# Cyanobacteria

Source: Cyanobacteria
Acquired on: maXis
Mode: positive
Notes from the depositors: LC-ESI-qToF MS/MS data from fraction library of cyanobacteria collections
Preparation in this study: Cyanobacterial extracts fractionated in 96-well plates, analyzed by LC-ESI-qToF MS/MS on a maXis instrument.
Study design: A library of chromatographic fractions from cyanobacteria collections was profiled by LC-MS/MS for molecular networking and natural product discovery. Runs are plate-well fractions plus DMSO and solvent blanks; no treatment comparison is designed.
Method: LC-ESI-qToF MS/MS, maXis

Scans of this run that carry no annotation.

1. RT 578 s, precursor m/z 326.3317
156.171, 30.2%; 159.112, 33.3%; 187.003, 34.9%; 237.149, 27.8%; 256.264, 100.0%; 257.272, 30.2%; 258.263, 31.8%; 271.033, 28.6%; 285.280, 47.6%; 296.185, 38.1%

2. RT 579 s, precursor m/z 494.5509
158.965, 27.9%; 200.164, 24.2%; 226.952, 100.0%; 302.236, 31.2%; 319.177, 29.6%; 372.148, 31.2%; 454.229, 26.9%; 473.398, 24.7%; 476.995, 26.9%; 492.559, 41.4%

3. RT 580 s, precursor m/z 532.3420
158.965, 61.4%; 193.082, 61.4%; 226.950, 100.0%; 229.109, 85.7%; 235.103, 71.4%; 381.811, 61.4%; 475.440, 68.6%; 493.494, 74.3%; 503.785, 88.6%; 529.414, 71.4%

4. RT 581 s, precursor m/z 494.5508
158.966, 22.9%; 226.952, 100.0%; 229.215, 26.0%; 288.927, 32.7%; 362.922, 41.7%; 373.912, 26.0%; 399.939, 23.8%; 400.835, 22.0%; 424.897, 31.8%; 492.551, 40.8%

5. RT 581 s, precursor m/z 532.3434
113.089, 55.9%; 158.969, 58.3%; 319.799, 57.1%; 357.086, 60.7%; 362.931, 54.7%; 402.790, 60.7%; 497.276, 54.7%; 521.871, 57.1%; 529.319, 55.9%; 529.882, 100.0%

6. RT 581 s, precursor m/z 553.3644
200.947, 35.5%; 272.184, 42.0%; 352.902, 58.7%; 515.574, 43.5%; 544.326, 35.5%; 544.874, 37.7%; 550.623, 100.0%; 550.677, 34.8%; 551.355, 52.2%; 551.495, 35.5%

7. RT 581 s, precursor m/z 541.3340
145.102, 86.8%; 149.096, 83.0%; 173.133, 94.3%; 231.195, 98.1%; 330.235, 83.0%; 335.230, 84.9%; 427.384, 83.0%; 481.319, 79.2%; 513.375, 81.1%; 538.598, 100.0%

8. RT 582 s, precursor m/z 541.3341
78.965, 83.8%; 215.139, 73.5%; 231.989, 70.6%; 291.206, 92.6%; 309.181, 72.1%; 439.311, 69.1%; 510.339, 100.0%; 510.863, 83.8%; 512.335, 70.6%; 524.378, 70.6%

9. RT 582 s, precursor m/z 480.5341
166.816, 52.2%; 167.035, 65.5%; 226.263, 65.5%; 313.285, 52.2%; 342.929, 57.8%; 377.277, 58.9%; 405.310, 47.8%; 421.375, 52.2%; 440.317, 100.0%; 465.346, 51.1%

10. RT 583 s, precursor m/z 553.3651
107.963, 81.3%; 123.121, 75.0%; 197.074, 68.8%; 235.158, 68.8%; 266.132, 68.8%; 272.697, 84.4%; 298.876, 75.0%; 342.200, 79.7%; 550.621, 100.0%; 551.327, 98.5%

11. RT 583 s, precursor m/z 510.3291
221.118, 15.9%; 235.129, 14.1%; 289.250, 14.7%; 362.287, 17.3%; 416.082, 14.7%; 507.364, 17.6%; 507.877, 16.7%; 508.200, 14.4%; 508.312, 17.3%; 508.582, 100.0%

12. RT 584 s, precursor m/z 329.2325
103.078, 32.9%; 107.914, 30.9%; 109.064, 79.6%; 145.123, 29.6%; 216.121, 36.8%; 237.299, 45.4%; 263.137, 34.9%; 268.269, 32.2%; 284.276, 35.5%; 286.281, 100.0%

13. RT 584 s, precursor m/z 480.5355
235.219, 52.9%; 242.284, 79.3%; 247.242, 51.7%; 266.116, 66.7%; 284.182, 64.3%; 299.169, 59.8%; 315.795, 65.5%; 369.991, 52.9%; 413.250, 100.0%; 445.284, 54.0%

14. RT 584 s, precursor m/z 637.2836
329.242, 21.6%; 535.267, 34.8%; 545.258, 100.0%; 546.258, 54.6%; 547.263, 20.7%; 563.266, 28.6%; 573.252, 73.4%; 605.276, 34.8%; 635.437, 30.6%; 635.492, 24.7%

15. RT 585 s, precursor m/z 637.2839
486.202, 19.0%; 535.273, 30.3%; 536.276, 29.9%; 545.256, 100.0%; 546.262, 57.9%; 563.265, 32.4%; 564.273, 25.4%; 573.254, 70.5%; 574.256, 22.3%; 605.275, 51.5%

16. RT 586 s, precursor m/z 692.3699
240.092, 48.6%; 335.216, 52.7%; 341.252, 40.4%; 380.165, 37.7%; 382.150, 58.2%; 417.262, 45.9%; 477.281, 100.0%; 632.360, 47.3%; 646.490, 36.3%; 689.428, 39.7%

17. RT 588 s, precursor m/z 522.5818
190.923, 55.3%; 270.306, 60.0%; 281.248, 58.8%; 288.151, 75.3%; 388.854, 71.8%; 456.859, 74.1%; 488.331, 100.0%; 505.435, 70.6%; 518.738, 61.1%; 519.853, 68.2%

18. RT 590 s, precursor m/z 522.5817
115.112, 65.0%; 184.903, 65.0%; 320.862, 85.5%; 372.129, 80.7%; 388.852, 77.1%; 488.331, 81.9%; 489.335, 69.9%; 519.383, 79.5%; 520.443, 100.0%; 520.587, 85.5%

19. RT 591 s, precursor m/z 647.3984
158.962, 32.6%; 177.166, 34.8%; 242.927, 49.3%; 264.194, 32.6%; 264.870, 34.1%; 465.213, 33.3%; 527.367, 61.6%; 528.359, 44.2%; 587.394, 86.2%; 588.401, 100.0%

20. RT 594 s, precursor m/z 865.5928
158.964, 54.0%; 226.953, 100.0%; 329.253, 41.6%; 388.863, 52.2%; 413.257, 50.9%; 430.918, 42.2%; 560.873, 29.8%; 592.825, 46.6%; 608.878, 31.7%; 799.568, 29.8%

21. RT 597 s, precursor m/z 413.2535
129.053, 16.1%; 174.040, 18.5%; 215.104, 37.1%; 298.225, 20.3%; 300.205, 16.1%; 306.255, 17.9%; 312.248, 17.9%; 410.469, 100.0%; 411.317, 34.0%; 411.473, 47.1%

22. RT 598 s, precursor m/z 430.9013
89.908, 9.0%; 158.964, 11.8%; 184.891, 9.6%; 226.951, 100.0%; 227.954, 13.3%; 308.230, 9.5%; 362.927, 10.2%; 393.348, 9.5%; 428.350, 13.0%; 429.314, 17.3%

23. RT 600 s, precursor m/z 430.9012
122.063, 7.6%; 158.963, 38.7%; 166.092, 9.4%; 174.106, 7.9%; 189.129, 14.2%; 217.011, 7.6%; 226.950, 100.0%; 278.922, 7.9%; 294.942, 8.5%; 320.861, 14.7%

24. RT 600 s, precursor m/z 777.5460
226.951, 100.0%; 229.094, 73.3%; 252.010, 75.0%; 325.242, 75.0%; 366.914, 86.7%; 436.848, 73.3%; 498.883, 88.4%; 583.889, 86.7%; 661.726, 83.4%; 775.433, 75.0%

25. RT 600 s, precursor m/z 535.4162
192.110, 6.5%; 264.928, 6.9%; 284.843, 5.3%; 495.297, 100.0%; 495.380, 5.5%; 496.298, 35.3%; 497.315, 15.4%; 532.857, 6.4%; 533.331, 5.7%; 533.364, 8.1%

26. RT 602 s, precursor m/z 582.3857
109.103, 83.3%; 173.151, 96.3%; 258.867, 81.5%; 273.199, 94.5%; 330.227, 96.3%; 379.345, 87.1%; 413.106, 90.7%; 413.265, 81.5%; 430.902, 92.6%; 580.585, 100.0%

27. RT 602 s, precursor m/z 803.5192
189.016, 2.1%; 226.949, 3.3%; 301.138, 11.3%; 302.144, 3.6%; 410.471, 3.3%; 413.264, 100.0%; 414.267, 22.9%; 415.271, 5.5%; 496.296, 2.9%

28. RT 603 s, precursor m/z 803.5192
123.942, 3.7%; 194.948, 4.0%; 199.090, 3.5%; 226.951, 5.3%; 301.142, 14.2%; 302.137, 4.0%; 413.266, 100.0%; 414.267, 28.1%; 415.268, 5.6%; 430.914, 6.5%

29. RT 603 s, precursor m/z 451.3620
209.128, 7.4%; 322.203, 7.2%; 327.976, 7.6%; 359.117, 7.4%; 387.244, 7.6%; 413.268, 100.0%; 413.343, 23.2%; 414.266, 28.7%; 414.340, 10.0%; 434.453, 7.9%

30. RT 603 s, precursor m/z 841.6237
158.964, 24.0%; 162.958, 12.3%; 226.950, 40.7%; 413.266, 53.4%; 414.269, 25.2%; 429.247, 14.0%; 430.913, 18.8%; 451.375, 100.0%; 452.378, 13.8%; 566.890, 11.6%

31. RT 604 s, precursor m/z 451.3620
180.987, 21.9%; 285.711, 21.9%; 361.410, 23.3%; 381.283, 31.9%; 398.835, 24.8%; 413.267, 100.0%; 413.344, 32.9%; 414.271, 40.0%; 419.410, 24.8%; 442.668, 22.4%

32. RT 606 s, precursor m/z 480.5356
162.017, 42.8%; 191.069, 39.7%; 357.358, 41.2%; 376.183, 38.9%; 383.330, 40.4%; 413.261, 100.0%; 413.873, 38.2%; 441.338, 53.4%; 442.194, 41.2%; 445.275, 41.2%

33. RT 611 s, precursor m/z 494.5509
139.989, 20.9%; 226.950, 100.0%; 242.283, 28.5%; 261.226, 18.8%; 288.923, 40.1%; 357.146, 30.7%; 378.834, 19.9%; 472.273, 19.1%; 491.282, 23.1%; 492.553, 60.7%

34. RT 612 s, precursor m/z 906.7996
158.963, 16.4%; 226.951, 100.0%; 294.945, 13.1%; 329.237, 10.9%; 362.927, 24.7%; 430.915, 19.5%; 566.885, 9.8%; 634.874, 14.2%; 702.860, 15.3%; 770.852, 16.0%

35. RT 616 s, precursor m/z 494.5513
167.102, 19.5%; 226.949, 100.0%; 242.286, 25.2%; 361.258, 18.2%; 362.927, 25.8%; 428.291, 19.2%; 471.818, 18.9%; 492.380, 23.2%; 492.430, 23.8%; 492.557, 50.3%

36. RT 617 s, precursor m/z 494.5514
226.951, 80.6%; 258.285, 59.7%; 268.823, 86.1%; 271.310, 63.9%; 288.924, 100.0%; 306.277, 61.1%; 371.155, 61.1%; 472.845, 69.4%; 492.337, 62.5%; 492.558, 90.3%

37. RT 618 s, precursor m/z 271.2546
115.076, 58.8%; 117.091, 91.3%; 131.110, 63.8%; 150.133, 55.0%; 159.135, 56.3%; 181.161, 56.3%; 194.104, 56.3%; 219.210, 100.0%; 220.218, 65.0%; 237.192, 56.3%

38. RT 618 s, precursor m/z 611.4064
200.952, 96.4%; 226.952, 100.0%; 352.895, 59.0%; 391.965, 61.5%; 404.914, 57.9%; 472.953, 60.3%; 476.934, 56.6%; 546.181, 60.3%; 608.685, 87.9%; 608.947, 65.1%

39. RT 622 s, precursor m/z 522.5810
184.890, 45.2%; 226.950, 36.2%; 235.155, 29.7%; 271.312, 33.7%; 276.714, 29.1%; 320.864, 38.7%; 381.419, 32.7%; 388.849, 57.3%; 519.821, 29.1%; 520.578, 100.0%

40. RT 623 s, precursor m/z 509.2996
158.961, 96.8%; 226.951, 62.7%; 227.963, 42.1%; 306.899, 78.6%; 346.279, 42.1%; 362.947, 46.0%; 371.164, 92.1%; 439.152, 65.9%; 489.863, 42.9%; 507.799, 100.0%

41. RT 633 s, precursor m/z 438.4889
333.037, 22.5%; 340.726, 14.7%; 341.917, 18.1%; 371.160, 100.0%; 372.166, 14.3%; 383.326, 14.7%; 390.863, 14.7%; 405.467, 16.7%; 425.832, 15.4%; 435.336, 14.7%

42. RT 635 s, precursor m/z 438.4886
175.029, 60.0%; 242.893, 57.3%; 243.293, 62.7%; 254.878, 65.3%; 269.875, 52.0%; 329.109, 53.3%; 371.161, 100.0%; 375.678, 56.0%; 423.335, 53.3%; 435.226, 52.0%

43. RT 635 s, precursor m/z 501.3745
149.099, 8.1%; 158.966, 13.3%; 226.950, 100.0%; 252.878, 12.1%; 320.854, 8.7%; 362.928, 13.9%; 363.930, 14.6%; 370.343, 9.7%; 388.860, 13.4%; 479.926, 8.3%

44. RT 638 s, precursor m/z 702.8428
158.964, 30.8%; 226.952, 76.4%; 294.935, 14.0%; 362.929, 48.6%; 430.913, 100.0%; 431.919, 11.1%; 432.922, 9.1%; 498.898, 19.0%; 566.891, 26.8%; 634.866, 10.3%

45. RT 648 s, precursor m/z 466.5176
158.963, 88.2%; 184.888, 52.1%; 202.899, 55.3%; 226.952, 100.0%; 278.299, 47.8%; 282.933, 53.2%; 399.209, 47.8%; 399.241, 53.2%; 463.229, 54.2%; 464.300, 51.0%

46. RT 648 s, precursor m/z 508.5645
241.271, 56.8%; 323.179, 56.8%; 358.955, 53.4%; 371.166, 70.5%; 439.152, 100.0%; 444.861, 65.9%; 460.039, 52.3%; 469.365, 53.4%; 493.522, 55.7%; 506.569, 53.4%

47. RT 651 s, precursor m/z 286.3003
190.122, 89.8%; 191.108, 53.6%; 202.868, 50.7%; 268.260, 59.4%; 284.292, 100.0%

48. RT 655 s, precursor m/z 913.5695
226.952, 100.0%; 494.563, 57.3%; 495.570, 34.3%; 569.385, 37.2%; 629.400, 79.6%; 630.406, 62.1%; 794.558, 43.5%; 853.583, 72.3%; 854.582, 59.1%; 911.586, 35.0%

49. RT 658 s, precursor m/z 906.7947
158.964, 36.2%; 226.952, 100.0%; 294.947, 30.0%; 362.930, 58.0%; 430.916, 29.2%; 498.907, 35.2%; 566.888, 37.3%; 634.886, 55.7%; 702.872, 45.1%; 770.857, 30.9%

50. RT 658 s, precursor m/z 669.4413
158.965, 59.1%; 226.951, 100.0%; 226.990, 26.4%; 294.945, 27.5%; 362.926, 80.3%; 363.932, 29.0%; 430.916, 75.1%; 498.895, 33.2%; 537.371, 32.6%; 582.559, 29.5%

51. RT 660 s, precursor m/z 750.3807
226.949, 7.4%; 430.916, 6.0%; 693.344, 5.0%; 709.381, 100.0%; 710.384, 47.7%; 711.380, 46.3%; 712.384, 16.8%; 713.388, 6.6%; 746.848, 4.9%; 747.841, 3.9%

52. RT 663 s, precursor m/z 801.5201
158.964, 26.8%; 226.951, 100.0%; 265.179, 25.5%; 430.906, 25.8%; 498.899, 32.8%; 545.380, 64.8%; 546.385, 29.5%; 559.358, 31.6%; 560.358, 33.1%; 566.885, 26.8%

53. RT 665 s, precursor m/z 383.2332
130.965, 10.6%; 173.048, 8.6%; 246.167, 7.7%; 315.211, 23.3%; 317.210, 7.9%; 342.223, 100.0%; 343.230, 26.7%; 344.221, 46.1%; 344.298, 7.6%; 345.219, 10.0%

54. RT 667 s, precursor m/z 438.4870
184.888, 70.5%; 242.293, 88.5%; 267.263, 72.2%; 284.287, 77.1%; 303.002, 68.9%; 367.062, 88.5%; 371.156, 100.0%; 372.161, 73.8%; 406.217, 78.7%; 433.095, 73.8%

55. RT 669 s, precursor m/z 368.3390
69.085, 8.1%; 184.887, 10.7%; 280.302, 8.9%; 282.314, 100.0%; 283.317, 32.4%; 308.332, 35.6%; 325.333, 9.4%; 326.342, 59.3%; 327.228, 8.5%; 327.343, 25.1%

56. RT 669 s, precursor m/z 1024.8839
213.157, 5.1%; 226.950, 17.3%; 270.976, 4.7%; 317.932, 4.9%; 362.914, 7.4%; 494.564, 100.0%; 495.568, 34.6%; 496.576, 8.2%; 574.531, 5.2%; 634.874, 6.2%

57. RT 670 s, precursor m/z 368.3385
184.885, 15.9%; 282.316, 100.0%; 283.320, 28.2%; 284.328, 22.9%; 298.308, 11.8%; 301.213, 12.3%; 308.332, 16.4%; 326.344, 57.9%; 327.343, 24.1%; 366.734, 12.1%

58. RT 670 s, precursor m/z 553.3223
226.947, 15.2%; 294.946, 10.0%; 441.215, 11.4%; 497.282, 100.0%; 498.285, 41.5%; 508.549, 18.2%; 509.552, 15.6%; 550.592, 11.5%; 550.630, 18.2%; 551.349, 11.1%

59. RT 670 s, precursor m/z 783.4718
204.073, 30.9%; 226.951, 69.1%; 307.188, 100.0%; 308.189, 34.8%; 335.218, 78.5%; 336.223, 35.6%; 430.916, 32.6%; 471.274, 48.5%; 499.303, 82.8%; 500.309, 30.5%

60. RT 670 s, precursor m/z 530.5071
158.963, 29.9%; 226.954, 100.0%; 257.134, 19.8%; 395.241, 16.5%; 403.445, 17.3%; 431.335, 16.5%; 496.330, 17.6%; 498.827, 17.3%; 528.519, 27.3%; 528.555, 22.7%

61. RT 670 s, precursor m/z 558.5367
158.965, 73.1%; 177.122, 76.1%; 226.953, 74.6%; 246.115, 77.6%; 354.908, 67.2%; 383.193, 67.2%; 479.114, 70.2%; 500.295, 91.1%; 502.077, 85.1%; 555.424, 100.0%

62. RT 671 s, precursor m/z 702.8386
158.963, 31.4%; 226.952, 100.0%; 289.106, 18.8%; 345.161, 31.6%; 430.912, 77.9%; 431.917, 24.0%; 498.900, 37.3%; 566.888, 25.0%; 669.469, 30.7%; 669.972, 20.7%

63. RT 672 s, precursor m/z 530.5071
153.807, 21.1%; 158.963, 35.2%; 160.966, 22.0%; 226.953, 100.0%; 263.117, 18.5%; 430.915, 19.8%; 469.407, 19.8%; 497.410, 18.9%; 528.414, 20.3%; 528.543, 25.6%

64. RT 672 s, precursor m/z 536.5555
172.181, 41.9%; 200.951, 55.1%; 282.321, 38.2%; 284.293, 100.0%; 284.331, 38.2%; 465.354, 40.5%; 474.421, 39.0%; 492.550, 86.1%; 520.576, 58.8%; 533.339, 39.0%

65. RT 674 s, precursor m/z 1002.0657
226.952, 25.2%; 294.940, 8.9%; 320.860, 14.1%; 362.927, 7.9%; 430.912, 7.6%; 494.563, 100.0%; 495.568, 52.2%; 496.577, 13.7%; 702.854, 8.4%; 770.839, 8.2%

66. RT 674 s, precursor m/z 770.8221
158.963, 16.8%; 226.952, 100.0%; 345.158, 17.0%; 362.923, 19.8%; 417.014, 16.1%; 430.910, 15.0%; 473.077, 13.0%; 498.900, 24.5%; 566.892, 17.3%; 704.483, 12.6%

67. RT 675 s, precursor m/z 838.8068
226.952, 100.0%; 294.939, 15.2%; 430.911, 23.5%; 472.897, 14.2%; 498.898, 15.6%; 566.888, 27.6%; 634.877, 25.7%; 702.867, 41.6%; 703.869, 14.4%; 770.849, 25.1%

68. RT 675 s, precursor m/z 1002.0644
226.951, 44.7%; 243.180, 6.1%; 362.926, 8.8%; 430.916, 10.6%; 494.567, 100.0%; 495.568, 60.0%; 496.574, 18.8%; 524.819, 8.2%; 702.864, 7.7%; 770.839, 7.6%

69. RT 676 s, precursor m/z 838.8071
158.966, 11.2%; 214.161, 11.7%; 226.951, 100.0%; 294.940, 14.9%; 362.930, 22.5%; 430.923, 20.4%; 566.887, 46.0%; 567.885, 12.1%; 634.869, 22.7%; 702.854, 58.9%

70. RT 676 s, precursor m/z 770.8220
147.119, 15.8%; 226.952, 100.0%; 360.948, 26.7%; 362.923, 23.5%; 417.011, 45.0%; 430.915, 32.8%; 493.045, 15.1%; 498.900, 36.0%; 566.894, 46.9%; 634.875, 21.5%

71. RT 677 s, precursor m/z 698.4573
158.965, 20.5%; 226.952, 100.0%; 362.847, 11.5%; 362.928, 22.6%; 430.911, 45.8%; 566.886, 43.5%; 567.897, 14.1%; 634.877, 20.7%; 643.454, 16.0%; 669.470, 19.0%

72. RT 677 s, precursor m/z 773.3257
158.965, 18.3%; 226.951, 69.7%; 360.952, 18.7%; 362.926, 56.8%; 417.011, 22.3%; 430.914, 87.6%; 473.075, 57.7%; 498.899, 100.0%; 566.890, 53.2%; 634.885, 21.0%

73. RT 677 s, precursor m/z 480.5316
226.256, 84.6%; 228.233, 100.0%; 228.272, 76.9%; 243.947, 78.9%; 257.300, 88.5%; 300.998, 78.9%; 409.080, 82.7%; 415.253, 76.9%; 439.348, 100.0%; 478.230, 92.3%

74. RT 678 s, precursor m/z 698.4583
158.963, 27.7%; 226.952, 100.0%; 307.158, 7.6%; 362.926, 27.5%; 430.916, 18.0%; 457.855, 8.7%; 495.594, 7.5%; 498.905, 14.3%; 566.889, 29.6%; 695.431, 10.4%

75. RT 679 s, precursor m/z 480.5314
228.269, 46.1%; 243.292, 39.0%; 256.309, 46.1%; 300.805, 39.8%; 373.254, 39.8%; 441.305, 40.6%; 442.348, 39.0%; 472.498, 42.2%; 475.132, 38.3%; 478.531, 100.0%

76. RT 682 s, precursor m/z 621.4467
138.027, 43.8%; 211.060, 90.9%; 311.299, 90.9%; 314.270, 47.7%; 323.176, 41.2%; 340.351, 73.9%; 407.279, 62.8%; 477.347, 40.5%; 604.458, 39.9%; 619.431, 100.0%

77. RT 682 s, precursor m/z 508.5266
138.124, 14.3%; 153.140, 14.8%; 256.264, 100.0%; 257.269, 21.5%; 284.296, 42.2%; 320.709, 15.3%; 371.155, 16.9%; 439.152, 24.8%; 482.800, 15.1%; 506.564, 14.8%

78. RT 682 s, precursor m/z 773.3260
158.963, 27.0%; 226.951, 100.0%; 362.920, 37.5%; 417.011, 46.8%; 430.911, 26.3%; 473.071, 33.3%; 498.897, 50.8%; 566.889, 42.2%; 634.870, 21.4%; 770.855, 20.7%

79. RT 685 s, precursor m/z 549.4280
253.059, 18.6%; 268.225, 18.3%; 335.283, 19.2%; 363.328, 31.3%; 403.391, 21.0%; 497.282, 22.3%; 508.543, 100.0%; 546.556, 21.4%; 547.433, 20.4%; 547.465, 24.8%

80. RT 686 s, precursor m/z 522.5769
184.887, 39.7%; 216.919, 41.7%; 230.997, 28.4%; 270.315, 36.6%; 320.863, 28.9%; 388.853, 36.1%; 519.261, 28.4%; 520.437, 36.1%; 520.534, 35.0%; 520.579, 100.0%

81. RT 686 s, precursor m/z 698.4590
158.965, 22.0%; 218.926, 10.2%; 226.953, 100.0%; 362.928, 21.6%; 430.914, 50.5%; 566.892, 44.0%; 690.322, 11.8%; 695.447, 10.8%; 696.558, 15.6%; 696.657, 10.6%

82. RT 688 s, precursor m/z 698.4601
158.965, 18.5%; 226.952, 100.0%; 331.238, 11.1%; 362.925, 26.7%; 406.947, 10.1%; 430.913, 59.9%; 498.905, 15.2%; 566.887, 66.2%; 696.508, 13.9%; 696.648, 24.1%

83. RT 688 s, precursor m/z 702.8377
158.965, 32.5%; 226.952, 100.0%; 345.162, 16.5%; 362.927, 31.6%; 430.915, 73.7%; 431.916, 20.7%; 566.887, 23.8%; 698.987, 60.5%; 699.493, 76.6%; 699.995, 38.2%

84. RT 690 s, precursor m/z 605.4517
158.963, 33.1%; 226.952, 37.5%; 265.961, 23.3%; 336.927, 45.6%; 508.550, 53.1%; 573.841, 26.4%; 602.447, 22.6%; 602.564, 21.6%; 603.410, 84.2%; 603.459, 100.0%

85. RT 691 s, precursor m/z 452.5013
187.036, 76.4%; 268.845, 87.3%; 298.318, 83.6%; 343.135, 94.6%; 346.957, 89.1%; 380.153, 100.0%; 384.745, 83.6%; 413.264, 87.3%; 414.390, 78.2%; 450.235, 89.1%

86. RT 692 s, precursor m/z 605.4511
200.953, 10.3%; 265.961, 9.2%; 336.929, 13.1%; 362.929, 9.2%; 437.223, 8.1%; 463.257, 8.4%; 562.372, 8.6%; 602.438, 12.6%; 603.407, 42.1%; 603.459, 100.0%

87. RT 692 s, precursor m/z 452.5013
173.082, 78.5%; 257.316, 75.4%; 259.036, 73.9%; 370.813, 60.0%; 383.005, 63.1%; 385.304, 100.0%; 385.709, 73.9%; 387.329, 60.0%; 449.369, 81.5%; 450.507, 60.0%

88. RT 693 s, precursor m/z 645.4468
151.148, 69.0%; 189.172, 74.6%; 226.955, 95.8%; 251.189, 84.5%; 371.165, 77.5%; 398.253, 71.8%; 531.436, 73.2%; 559.386, 76.1%; 642.431, 87.3%; 643.481, 100.0%

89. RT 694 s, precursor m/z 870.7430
97.907, 11.8%; 158.963, 41.8%; 226.952, 100.0%; 362.925, 15.1%; 368.388, 18.2%; 404.378, 12.0%; 430.916, 17.1%; 498.905, 18.2%; 566.889, 26.5%; 635.785, 11.4%

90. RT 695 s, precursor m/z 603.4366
61.016, 28.2%; 226.954, 80.9%; 280.005, 26.6%; 291.194, 52.7%; 313.278, 36.7%; 319.224, 27.1%; 347.233, 37.8%; 350.235, 34.0%; 600.445, 30.3%; 601.450, 100.0%

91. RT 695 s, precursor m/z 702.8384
158.965, 23.6%; 226.953, 100.0%; 361.145, 12.3%; 362.925, 45.9%; 430.917, 68.6%; 498.902, 35.8%; 698.992, 30.0%; 699.487, 31.1%; 699.991, 13.7%; 700.501, 14.8%

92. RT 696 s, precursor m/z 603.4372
158.963, 27.8%; 226.951, 34.7%; 291.193, 39.1%; 294.945, 23.4%; 313.269, 17.6%; 362.927, 17.9%; 430.908, 29.5%; 566.891, 27.3%; 600.455, 20.7%; 601.445, 100.0%

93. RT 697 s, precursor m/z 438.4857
177.107, 75.0%; 182.155, 55.9%; 184.200, 54.4%; 186.894, 66.2%; 214.249, 60.3%; 226.945, 57.3%; 293.182, 100.0%; 301.223, 52.9%; 329.242, 55.9%; 436.339, 70.6%

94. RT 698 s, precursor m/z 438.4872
149.034, 34.4%; 215.106, 35.9%; 226.950, 56.3%; 286.279, 39.9%; 301.175, 56.3%; 320.871, 57.9%; 371.163, 100.0%; 371.834, 39.1%; 376.017, 44.5%; 406.228, 43.8%

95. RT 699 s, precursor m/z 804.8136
226.952, 100.0%; 362.923, 36.3%; 430.916, 26.1%; 498.900, 19.3%; 566.898, 11.9%; 603.458, 13.4%; 634.894, 12.7%; 801.534, 11.9%; 801.670, 12.1%; 802.704, 11.5%

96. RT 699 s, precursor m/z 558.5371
216.923, 61.5%; 218.918, 60.2%; 226.954, 100.0%; 243.746, 53.0%; 276.231, 53.0%; 420.881, 78.4%; 510.563, 80.7%; 519.369, 56.6%; 554.901, 57.8%; 555.857, 77.1%

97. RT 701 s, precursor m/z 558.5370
217.119, 50.5%; 217.926, 58.1%; 226.951, 100.0%; 278.135, 57.0%; 341.018, 53.8%; 352.900, 73.1%; 352.973, 50.5%; 505.842, 51.6%; 526.329, 49.5%; 556.474, 65.6%

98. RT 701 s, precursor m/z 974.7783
226.950, 100.0%; 294.944, 16.5%; 362.925, 37.9%; 430.910, 18.7%; 494.564, 64.3%; 495.568, 32.2%; 702.864, 33.4%; 770.850, 17.9%; 838.845, 24.2%; 906.821, 17.9%

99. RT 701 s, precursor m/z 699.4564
158.963, 35.4%; 226.952, 79.0%; 242.927, 11.1%; 294.938, 12.4%; 307.186, 53.1%; 311.294, 16.2%; 362.927, 27.3%; 430.915, 100.0%; 471.273, 15.8%; 498.901, 11.1%

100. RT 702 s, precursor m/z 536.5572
158.962, 30.1%; 200.948, 24.9%; 226.950, 61.8%; 284.294, 100.0%; 336.927, 42.2%; 371.164, 27.8%; 453.775, 25.2%; 492.553, 25.5%; 533.823, 42.5%; 534.563, 27.5%

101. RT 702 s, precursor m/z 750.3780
158.966, 7.4%; 226.950, 8.7%; 494.569, 4.0%; 693.342, 5.2%; 709.379, 100.0%; 710.381, 47.6%; 711.379, 35.4%; 712.376, 15.3%; 746.854, 5.1%; 747.845, 6.9%

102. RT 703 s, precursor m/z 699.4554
158.963, 30.0%; 226.951, 100.0%; 307.187, 27.7%; 311.298, 21.9%; 362.927, 19.4%; 410.271, 13.2%; 430.915, 76.3%; 498.897, 31.0%; 566.891, 23.3%; 697.482, 13.2%

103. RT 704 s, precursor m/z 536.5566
226.950, 53.2%; 265.960, 80.2%; 284.297, 83.4%; 285.296, 63.5%; 362.917, 68.2%; 453.784, 61.1%; 492.557, 53.2%; 494.530, 52.4%; 533.320, 62.7%; 534.566, 100.0%

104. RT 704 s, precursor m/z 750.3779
158.964, 8.6%; 226.951, 10.7%; 693.347, 20.0%; 695.338, 9.3%; 709.380, 100.0%; 710.382, 43.7%; 711.377, 47.4%; 712.381, 23.7%; 713.384, 8.9%; 746.837, 9.2%

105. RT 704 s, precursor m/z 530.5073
158.962, 34.9%; 184.891, 16.1%; 226.951, 100.0%; 227.960, 22.4%; 284.848, 15.7%; 362.928, 23.5%; 381.293, 16.5%; 498.932, 16.1%; 527.968, 18.0%; 528.543, 41.2%

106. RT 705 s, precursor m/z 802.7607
158.964, 36.4%; 226.951, 100.0%; 326.092, 10.2%; 362.928, 40.8%; 430.911, 33.8%; 498.905, 25.6%; 530.876, 12.7%; 566.887, 12.3%; 634.833, 10.2%; 689.443, 10.2%

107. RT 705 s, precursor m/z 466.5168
129.991, 37.0%; 158.962, 35.4%; 251.203, 44.1%; 265.957, 53.5%; 353.165, 39.4%; 449.063, 42.5%; 449.434, 35.4%; 463.395, 37.8%; 463.751, 40.2%; 464.514, 100.0%

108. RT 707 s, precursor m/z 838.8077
158.961, 22.3%; 226.949, 100.0%; 294.933, 23.1%; 362.920, 24.7%; 430.911, 35.5%; 498.902, 18.8%; 566.883, 40.0%; 567.883, 9.3%; 635.872, 9.0%; 702.859, 37.5%

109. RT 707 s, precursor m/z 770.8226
158.964, 31.4%; 226.949, 100.0%; 227.954, 19.5%; 362.925, 36.9%; 430.910, 24.3%; 431.917, 14.9%; 498.894, 65.2%; 566.883, 41.7%; 634.868, 19.7%; 768.524, 8.3%

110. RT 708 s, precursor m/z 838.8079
158.963, 35.5%; 226.949, 100.0%; 362.928, 26.9%; 408.953, 6.7%; 430.909, 19.5%; 495.583, 6.8%; 498.899, 7.8%; 503.514, 6.6%; 566.883, 24.7%; 702.860, 17.0%

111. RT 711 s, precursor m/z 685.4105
158.960, 78.6%; 226.950, 92.0%; 235.132, 35.6%; 243.935, 34.4%; 430.915, 90.8%; 609.406, 32.5%; 633.870, 36.2%; 664.454, 34.4%; 683.435, 100.0%; 683.634, 33.7%

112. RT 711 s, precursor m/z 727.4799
226.949, 2.4%; 685.434, 100.0%; 686.436, 55.2%; 687.439, 13.0%; 688.444, 2.0%; 703.450, 2.5%

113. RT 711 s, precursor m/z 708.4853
226.949, 26.2%; 430.917, 17.0%; 439.196, 17.0%; 495.263, 100.0%; 496.269, 21.1%; 551.328, 59.8%; 552.329, 18.3%; 663.450, 57.4%; 664.453, 38.2%; 704.453, 17.5%

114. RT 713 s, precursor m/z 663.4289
226.955, 69.8%; 362.922, 47.9%; 430.915, 63.9%; 439.207, 58.6%; 440.204, 71.6%; 495.261, 100.0%; 496.262, 64.5%; 551.315, 44.4%; 661.457, 49.7%; 661.498, 63.3%

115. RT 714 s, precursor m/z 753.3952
685.543, 100.0%; 686.547, 42.1%; 687.551, 16.6%; 709.491, 39.9%; 710.498, 19.0%; 711.501, 27.7%; 712.496, 21.5%; 713.507, 6.8%; 750.681, 5.6%; 751.618, 5.6%

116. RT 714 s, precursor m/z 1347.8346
130.171, 3.7%; 226.988, 4.6%; 362.981, 4.6%; 663.557, 3.7%; 664.571, 5.2%; 685.542, 100.0%; 686.545, 55.1%; 687.551, 15.4%; 688.556, 4.2%; 703.563, 6.0%

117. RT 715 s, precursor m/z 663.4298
226.988, 50.1%; 362.985, 36.2%; 383.204, 22.9%; 439.272, 69.7%; 440.280, 47.0%; 495.346, 100.0%; 496.351, 44.7%; 551.415, 39.6%; 607.487, 81.3%; 608.493, 31.8%

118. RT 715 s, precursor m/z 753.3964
362.988, 10.3%; 430.984, 11.2%; 685.544, 100.0%; 686.549, 61.7%; 687.550, 22.9%; 693.461, 12.5%; 709.495, 35.3%; 710.496, 30.8%; 711.489, 64.8%; 712.492, 10.8%
